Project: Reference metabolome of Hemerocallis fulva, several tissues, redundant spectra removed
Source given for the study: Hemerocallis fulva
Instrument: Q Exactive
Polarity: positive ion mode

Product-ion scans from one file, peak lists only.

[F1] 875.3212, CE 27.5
**big peaks (above 40% of base peak)** 98.976 / 116.986 / 134.996 / 177.007 / 251.095 / 269.106 / 311.116 / 413.148 / 457.138
**mid-size peaks (10-40%)** 84.960 / 131.002 / 149.012 / 158.996 / 173.012 / 191.023 / 293.106 / 323.116 / 325.132

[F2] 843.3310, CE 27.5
**big peaks (above 40% of base peak)** 98.976 / 116.986 / 177.007 / 397.153 / 441.143
**mid-size peaks (10-40%)** 81.071 / 131.002 / 134.997 / 149.012 / 158.996 / 173.012 / 191.023 / 219.018 / 237.028 / 355.142 / 373.153 / 415.164
**small peaks (below 10%)** 128.986

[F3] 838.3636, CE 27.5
**big peaks (above 40% of base peak)** 167.070 / 231.101 / 383.149 / 385.164
**mid-size peaks (10-40%)** 107.049 / 351.122
**small peaks (below 10%)** 170.073 / 181.086 / 247.075 / 248.083 / 263.107 / 291.101 / 323.127 / 330.109 / 337.107 / 353.101 / 368.125 / 593.239

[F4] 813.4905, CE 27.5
**big peaks (above 40% of base peak)** 813.491
**small peaks (below 10%)** 63.008 / 325.886 / 528.172 / 535.269

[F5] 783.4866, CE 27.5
**big peaks (above 40% of base peak)** 783.486
**small peaks (below 10%)** 67.055 / 79.055 / 81.070 / 93.071 / 104.107 / 383.086

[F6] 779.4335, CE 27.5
**big peaks (above 40% of base peak)** 779.433
**small peaks (below 10%)** 61.726 / 76.328 / 77.625 / 115.073 / 158.507 / 168.473 / 246.472 / 346.479 / 421.790

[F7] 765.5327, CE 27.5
**big peaks (above 40% of base peak)** 765.533
**small peaks (below 10%)** 83.908 / 134.034 / 176.176 / 260.750

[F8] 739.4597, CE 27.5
**big peaks (above 40% of base peak)** 739.459
**small peaks (below 10%)** 81.071 / 539.955

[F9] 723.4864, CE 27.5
**big peaks (above 40% of base peak)** 723.486
**small peaks (below 10%)** 67.055 / 79.055 / 81.070 / 93.070 / 95.086 / 105.070

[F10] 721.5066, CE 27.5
**big peaks (above 40% of base peak)** 721.507
**small peaks (below 10%)** 81.070 / 566.067 / 692.046

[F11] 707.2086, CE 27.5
**big peaks (above 40% of base peak)** 245.051
**mid-size peaks (10-40%)** 119.019 / 161.030 / 173.030 / 185.029 / 197.029 / 203.040 / 263.061 / 275.061 / 305.072 / 365.093 / 425.114
**small peaks (below 10%)** 143.019 / 145.035 / 155.019 / 215.040 / 227.040 / 257.051

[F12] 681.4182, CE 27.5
**big peaks (above 40% of base peak)** 681.418
**small peaks (below 10%)** 67.055 / 69.071 / 81.071 / 93.071 / 95.086 / 105.034 / 105.070 / 182.230 / 244.009 / 281.714

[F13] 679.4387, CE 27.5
**big peaks (above 40% of base peak)** 679.439
**small peaks (below 10%)** 89.060 / 89.104 / 93.071 / 100.112 / 383.238

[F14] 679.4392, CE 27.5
**big peaks (above 40% of base peak)** 679.438
**small peaks (below 10%)** 90.955 / 406.367 / 572.677 / 617.294

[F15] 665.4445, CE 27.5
**big peaks (above 40% of base peak)** 665.444
**small peaks (below 10%)** 55.055 / 65.958 / 67.055 / 81.070 / 105.071 / 107.086 / 121.102 / 131.086 / 163.110 / 308.202 / 328.072 / 349.742 / 497.131

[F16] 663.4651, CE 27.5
**big peaks (above 40% of base peak)** 663.465
**small peaks (below 10%)** 81.071 / 87.045 / 105.070 / 106.074 / 327.080 / 551.333

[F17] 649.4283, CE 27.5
**big peaks (above 40% of base peak)** 649.428
**small peaks (below 10%)** 53.924 / 92.129 / 145.937 / 163.090

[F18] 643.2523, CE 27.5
**big peaks (above 40% of base peak)** 643.252
**small peaks (below 10%)** 67.055 / 81.071 / 91.975 / 93.070 / 95.086 / 109.102 / 115.928 / 119.085 / 336.007 / 355.148 / 533.217 / 625.444

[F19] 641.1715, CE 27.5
**big peaks (above 40% of base peak)** 146.012 / 173.024 / 341.066
**mid-size peaks (10-40%)** 98.976 / 128.002 / 128.986 / 155.013 / 191.034 / 201.005 / 219.030 / 243.031 / 261.027 / 279.039 / 281.044 / 299.055 / 317.066 / 359.076 / 371.076

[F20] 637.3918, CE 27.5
**big peaks (above 40% of base peak)** 637.392
**small peaks (below 10%)** 81.034 / 81.071 / 105.070 / 172.952 / 190.963

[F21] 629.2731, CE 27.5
**big peaks (above 40% of base peak)** 629.275
**small peaks (below 10%)** 55.055 / 67.055 / 69.071 / 81.071 / 89.061 / 91.055 / 93.071 / 95.086 / 105.071 / 109.102 / 133.102 / 134.060 / 136.039 / 404.125 / 405.127 / 517.251 / 611.470

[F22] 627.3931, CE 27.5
**big peaks (above 40% of base peak)** 333.174
**mid-size peaks (10-40%)** 56.965 / 315.163 / 351.184 / 356.190
**small peaks (below 10%)** 56.968 / 128.986 / 146.996 / 165.007 / 263.095 / 331.158 / 374.200

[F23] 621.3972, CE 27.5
**big peaks (above 40% of base peak)** 621.396
**small peaks (below 10%)** 55.055 / 67.055 / 79.055 / 81.070 / 91.055 / 93.071 / 117.070 / 159.081 / 163.204 / 334.048 / 355.968 / 518.732 / 576.920

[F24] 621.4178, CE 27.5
**big peaks (above 40% of base peak)** 621.418
**small peaks (below 10%)** 67.055 / 550.610 / 561.246

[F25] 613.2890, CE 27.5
**big peaks (above 40% of base peak)** 56.966 / 98.976 / 116.986 / 149.012 / 177.007 / 293.054 / 317.178 / 335.189 / 553.269
**mid-size peaks (10-40%)** 131.002 / 134.997 / 158.996 / 161.012 / 167.023 / 275.043 / 311.065 / 316.069 / 358.204

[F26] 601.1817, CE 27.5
**big peaks (above 40% of base peak)** 469.138 / 601.185
**mid-size peaks (10-40%)** 56.966 / 98.976 / 116.986 / 263.095 / 265.075 / 281.106 / 307.085 / 321.101 / 325.096
**small peaks (below 10%)** 134.996 / 181.053 / 225.043 / 277.111 / 303.091 / 349.095 / 583.169

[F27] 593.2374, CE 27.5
**big peaks (above 40% of base peak)** 107.049 / 167.070 / 383.148
**mid-size peaks (10-40%)** 170.073 / 231.101 / 247.075 / 248.083 / 291.101 / 293.081 / 323.127 / 351.122 / 353.101 / 368.125 / 385.164
**small peaks (below 10%)** 263.106 / 276.078 / 319.096 / 337.107

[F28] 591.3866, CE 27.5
**big peaks (above 40% of base peak)** 591.387
**small peaks (below 10%)** 181.822 / 395.956 / 540.359 / 546.088

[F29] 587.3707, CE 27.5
**big peaks (above 40% of base peak)** 587.379
**mid-size peaks (10-40%)** 70.912 / 79.055 / 81.070 / 91.055 / 93.070 / 418.245 / 473.031
**small peaks (below 10%)** 95.886 / 115.935 / 139.180 / 145.101 / 191.126 / 561.563

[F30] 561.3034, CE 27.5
**big peaks (above 40% of base peak)** 561.303
**small peaks (below 10%)** 67.055 / 79.055 / 81.071 / 91.055 / 93.070 / 95.049 / 95.086 / 105.070 / 109.065 / 135.080 / 177.055 / 291.195 / 487.262

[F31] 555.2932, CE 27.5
**big peaks (above 40% of base peak)** 555.293
**small peaks (below 10%)** 56.966 / 57.071 / 69.071 / 81.071 / 91.056 / 95.086 / 98.975 / 133.086 / 149.012 / 177.007 / 187.903 / 194.935 / 289.771 / 293.055 / 337.205 / 495.182

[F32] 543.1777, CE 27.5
**big peaks (above 40% of base peak)** 157.046 / 175.056 / 237.072 / 283.088 / 311.083 / 329.095
**mid-size peaks (10-40%)** 130.035 / 173.024 / 187.020 / 205.031 / 212.054 / 230.063 / 258.057 / 265.067 / 276.067 / 363.105 / 391.110 / 409.121

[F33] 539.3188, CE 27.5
**big peaks (above 40% of base peak)** 539.319
**small peaks (below 10%)** 57.071 / 81.071

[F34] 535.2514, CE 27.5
**big peaks (above 40% of base peak)** 535.252
**small peaks (below 10%)** 81.070 / 85.029 / 91.055 / 93.070 / 95.086 / 105.070 / 107.049 / 109.101 / 119.086 / 127.039 / 137.060 / 138.063 / 203.053 / 259.079 / 269.227 / 373.198 / 505.245

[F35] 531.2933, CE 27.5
**big peaks (above 40% of base peak)** 531.293
**small peaks (below 10%)** 81.071 / 147.044 / 311.209

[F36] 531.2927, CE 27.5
**big peaks (above 40% of base peak)** 531.293
**small peaks (below 10%)** 67.055 / 69.034 / 71.892 / 81.071 / 91.055 / 95.086 / 97.029 / 107.049 / 107.087 / 181.840 / 293.198 / 342.106 / 361.770 / 457.244

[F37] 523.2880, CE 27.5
**big peaks (above 40% of base peak)** 523.287
**small peaks (below 10%)** 67.055 / 73.106 / 77.029 / 81.071 / 93.070 / 95.086 / 105.034 / 112.845 / 270.127 / 287.188 / 307.758 / 348.701 / 477.563 / 495.804 / 496.331 / 520.744

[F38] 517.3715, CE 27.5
**big peaks (above 40% of base peak)** 517.372
**small peaks (below 10%)** 55.055 / 67.055 / 74.955 / 79.055 / 81.071 / 83.049 / 83.086 / 91.055 / 93.070 / 95.086 / 95.095 / 105.071 / 107.086 / 113.000 / 119.086 / 262.737 / 472.099

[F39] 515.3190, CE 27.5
**big peaks (above 40% of base peak)** 515.319
**small peaks (below 10%)** 57.071 / 67.055 / 79.055 / 81.070 / 91.055 / 93.070 / 95.086 / 131.086 / 149.916 / 180.800

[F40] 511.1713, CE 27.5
**big peaks (above 40% of base peak)** 142.018 / 160.028 / 285.076 / 411.118
**mid-size peaks (10-40%)** 56.966 / 158.012 / 172.028 / 203.034 / 221.043 / 267.065 / 303.086 / 329.077 / 493.160
**small peaks (below 10%)** 140.002 / 204.018 / 210.044 / 393.125 / 511.173

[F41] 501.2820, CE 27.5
**big peaks (above 40% of base peak)** 501.282
**small peaks (below 10%)** 61.958 / 62.077 / 67.055 / 81.071 / 93.070 / 95.061 / 107.086 / 147.043 / 323.385

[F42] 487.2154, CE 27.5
**big peaks (above 40% of base peak)** 487.215
**mid-size peaks (10-40%)** 443.224
**small peaks (below 10%)** 69.071 / 79.055 / 81.070 / 85.029 / 91.055 / 111.117 / 119.019 / 165.061 / 189.061 / 239.161 / 271.043 / 317.145 / 317.180 / 401.213 / 419.213 / 425.216

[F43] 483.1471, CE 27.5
**big peaks (above 40% of base peak)** 483.147
**small peaks (below 10%)** 52.906 / 150.977 / 213.803 / 355.417

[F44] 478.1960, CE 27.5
**big peaks (above 40% of base peak)** 246.149
**mid-size peaks (10-40%)** 228.138 / 237.144
**small peaks (below 10%)** 55.055 / 61.029 / 85.029

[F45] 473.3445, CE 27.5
**big peaks (above 40% of base peak)** 473.345
**small peaks (below 10%)** 67.055 / 81.034 / 81.071 / 91.055 / 95.086 / 131.086 / 399.182

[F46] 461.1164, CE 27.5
**big peaks (above 40% of base peak)** 316.079 / 461.116
**mid-size peaks (10-40%)** 70.044 / 183.017 / 299.060 / 443.106
**small peaks (below 10%)** 68.899 / 118.086 / 146.013 / 173.024 / 184.001 / 219.028 / 346.051

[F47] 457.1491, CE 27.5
**big peaks (above 40% of base peak)** 98.976 / 116.986 / 457.147
**mid-size peaks (10-40%)** 56.966 / 84.960 / 131.002 / 134.996 / 149.012 / 158.996 / 173.012 / 177.007 / 191.023 / 219.017 / 251.095 / 269.106 / 293.106 / 311.116 / 413.150

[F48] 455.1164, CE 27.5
**big peaks (above 40% of base peak)** 112.896 / 455.116
**small peaks (below 10%)** 94.930 / 114.893 / 248.896

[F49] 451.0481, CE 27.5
**big peaks (above 40% of base peak)** 451.048
**small peaks (below 10%)** 53.843 / 57.878 / 70.554 / 70.558 / 77.162 / 108.255 / 124.252 / 146.388 / 173.030 / 267.302 / 301.504

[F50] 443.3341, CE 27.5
**big peaks (above 40% of base peak)** 443.334
**small peaks (below 10%)** 69.070 / 79.055 / 95.086 / 105.070 / 109.066

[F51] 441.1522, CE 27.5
**big peaks (above 40% of base peak)** 98.976 / 116.986 / 355.143 / 373.153
**mid-size peaks (10-40%)** 56.966 / 81.071 / 112.991 / 131.002 / 134.997 / 149.012 / 158.997 / 173.012 / 177.007 / 191.023 / 219.017 / 237.028 / 397.153 / 441.152

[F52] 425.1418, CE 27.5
**big peaks (above 40% of base peak)** 425.142
**small peaks (below 10%)** 70.066 / 71.043 / 91.055 / 299.044 / 311.098

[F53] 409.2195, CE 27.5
**big peaks (above 40% of base peak)** 409.219
**small peaks (below 10%)** 81.070 / 91.055 / 93.070 / 119.086 / 149.023 / 193.049 / 309.192 / 327.202 / 335.177 / 353.183

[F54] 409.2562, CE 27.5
**big peaks (above 40% of base peak)** 409.256
**small peaks (below 10%)** 67.055 / 79.055 / 81.071 / 91.055 / 93.070 / 95.086 / 105.070 / 107.086 / 119.086 / 131.086 / 289.101 / 309.167 / 329.101 / 351.183 / 364.127 / 373.165 / 403.070

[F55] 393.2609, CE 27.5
**big peaks (above 40% of base peak)** 393.261
**small peaks (below 10%)** 55.055 / 57.071 / 81.071 / 91.055 / 95.086 / 159.117 / 309.201 / 312.280 / 375.249 / 383.130

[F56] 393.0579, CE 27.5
**big peaks (above 40% of base peak)** 393.058
**mid-size peaks (10-40%)** 78.951 / 247.147 / 360.897

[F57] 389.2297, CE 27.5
**big peaks (above 40% of base peak)** 389.230
**small peaks (below 10%)** 56.965 / 67.055 / 69.071 / 81.070 / 91.055 / 93.070 / 95.086 / 107.086 / 124.832 / 189.006 / 349.130 / 349.170 / 352.777 / 366.145

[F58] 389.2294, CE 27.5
**big peaks (above 40% of base peak)** 389.229
**small peaks (below 10%)** 56.965 / 81.034 / 81.070 / 91.040 / 95.086 / 121.076 / 180.150 / 266.773 / 268.323 / 351.196

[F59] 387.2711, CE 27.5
**big peaks (above 40% of base peak)** 387.271
**small peaks (below 10%)** 56.965 / 57.070 / 190.953

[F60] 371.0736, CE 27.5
**big peaks (above 40% of base peak)** 371.074
**mid-size peaks (10-40%)** 69.034 / 70.066 / 83.061 / 85.029 / 98.976 / 110.071 / 124.842 / 136.061 / 152.023 / 184.181 / 200.043 / 226.118 / 238.184

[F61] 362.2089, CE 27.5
**big peaks (above 40% of base peak)** 362.209
**small peaks (below 10%)** 67.055 / 70.066 / 85.029 / 141.895 / 168.960 / 175.143 / 242.296 / 339.373

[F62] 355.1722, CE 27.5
**big peaks (above 40% of base peak)** 355.172
**small peaks (below 10%)** 79.055 / 81.070 / 91.054 / 119.049 / 137.059 / 147.044 / 167.070 / 175.039 / 176.047 / 177.055 / 182.155 / 193.050 / 201.037 / 201.055 / 203.053 / 207.065 / 224.068

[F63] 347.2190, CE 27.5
**big peaks (above 40% of base peak)** 347.219
**small peaks (below 10%)** 57.071 / 69.071 / 70.909 / 70.912 / 79.055 / 149.023 / 193.050 / 195.917 / 225.159 / 256.263 / 323.266

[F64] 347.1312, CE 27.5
**big peaks (above 40% of base peak)** 185.078
**mid-size peaks (10-40%)** 185.043 / 347.131
**small peaks (below 10%)** 86.097 / 186.082 / 221.051 / 275.098 / 279.075

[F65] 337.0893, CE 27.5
**big peaks (above 40% of base peak)** 94.930 / 337.088
**mid-size peaks (10-40%)** 145.035 / 173.030 / 217.019 / 221.957 / 235.030 / 319.009
**small peaks (below 10%)** 119.019 / 131.019 / 149.030 / 155.019 / 157.035 / 189.025 / 220.972 / 229.020 / 247.030 / 300.998

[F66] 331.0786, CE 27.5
**big peaks (above 40% of base peak)** 70.066 / 331.080
**mid-size peaks (10-40%)** 72.081 / 84.082 / 85.029 / 86.097 / 86.909 / 98.985 / 108.081 / 116.071 / 129.103 / 152.071 / 175.119

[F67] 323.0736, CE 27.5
**big peaks (above 40% of base peak)** 323.074
**mid-size peaks (10-40%)** 248.897
**small peaks (below 10%)** 94.930 / 111.032 / 222.009

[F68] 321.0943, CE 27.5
**big peaks (above 40% of base peak)** 78.956 / 321.091
**mid-size peaks (10-40%)** 94.930 / 303.038
**small peaks (below 10%)** 146.085 / 176.207 / 179.787 / 204.998 / 285.025

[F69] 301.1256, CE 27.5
**big peaks (above 40% of base peak)** 301.125
**small peaks (below 10%)** 56.965 / 69.034 / 69.071 / 70.066 / 72.082 / 79.055 / 81.034 / 84.081 / 85.029 / 86.011 / 86.097 / 98.976 / 139.086 / 163.038 / 181.049 / 221.052 / 292.307

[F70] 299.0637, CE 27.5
**big peaks (above 40% of base peak)** 183.017 / 184.001 / 281.053 / 299.065
**mid-size peaks (10-40%)** 83.898 / 86.999 / 121.161 / 168.859

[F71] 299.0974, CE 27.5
**big peaks (above 40% of base peak)** 219.020 / 299.097
**mid-size peaks (10-40%)** 119.019 / 137.029 / 155.070 / 161.066 / 175.082 / 177.009 / 179.007 / 187.081 / 189.061 / 220.021 / 221.018 / 261.030 / 262.032 / 275.972 / 276.043 / 277.009

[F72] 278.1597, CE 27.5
**big peaks (above 40% of base peak)** 255.144
**mid-size peaks (10-40%)** 77.009 / 95.019 / 237.133 / 243.144 / 273.154
**small peaks (below 10%)** 58.999 / 67.055 / 81.071 / 95.086 / 149.023 / 219.123 / 253.128 / 256.147 / 260.149 / 261.154 / 278.159

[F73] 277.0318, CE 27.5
**big peaks (above 40% of base peak)** 277.032
**mid-size peaks (10-40%)** 84.081 / 112.941 / 135.976 / 206.226

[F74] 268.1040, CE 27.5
**big peaks (above 40% of base peak)** 136.062
**small peaks (below 10%)** 268.104
